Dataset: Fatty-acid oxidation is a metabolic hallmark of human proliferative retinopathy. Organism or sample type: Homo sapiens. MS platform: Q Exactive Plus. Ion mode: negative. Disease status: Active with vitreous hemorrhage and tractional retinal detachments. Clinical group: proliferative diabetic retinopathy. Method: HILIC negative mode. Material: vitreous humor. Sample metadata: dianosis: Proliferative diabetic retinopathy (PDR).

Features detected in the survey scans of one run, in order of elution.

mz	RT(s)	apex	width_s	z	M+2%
83.014	309	1.4e5	13	-	-
154.999	310	4.4e5	12	-	-
142.999	310	1.4e6	1	1	-
174.013	311	1.5e6	14	-	-
119.017	311	7.2e5	2	-	-
255.016	311	5.2e5	11	-	-
71.014	311	4.5e5	3	-	-
156.943	311	4.3e5	12	-	-
274.060	311	1.7e5	14	-	-
129.019	311	1.0e6	2	-	-
141.012	311	5.4e5	7	-	-
115.004	311	1.5e5	3	-	-
142.999	311	1.5e6	2	-	-
287.043	311	4.9e5	14	-	-
212.067	312	2.6e5	2	-	-
156.997	312	1.1e6	15	-	-
212.065	312	2.9e5	9	-	-
85.029	312	1.8e5	2	-	-
141.012	312	5.0e5	6	-	-
76.970	313	1.1e6	3	-	-
198.990	313	2.0e5	11	-	-
156.991	313	1.5e6	12	1	-
175.953	313	6.6e5	12	-	-
110.992	313	4.3e5	14	-	-
177.949	313	2.7e5	8	-	-
97.976	313	3.5e5	15	-	-
178.945	313	3.2e5	7	-	-
99.971	313	2.7e5	8	-	-
167.013	313	2.3e5	7	-	-
189.969	313	1.9e5	8	-	-
115.004	313	1.7e5	3	-	-
76.970	314	1.3e6	2	-	-
129.019	314	9.4e5	3	-	-
78.966	314	5.3e5	14	-	-
146.046	314	4.3e5	5	-	-
159.114	314	4.3e5	17	-	-
190.965	314	3.6e5	7	-	-
204.971	314	1.8e5	12	-	-
158.993	314	1.5e5	4	-	-
129.056	314	8.5e5	2	-	-
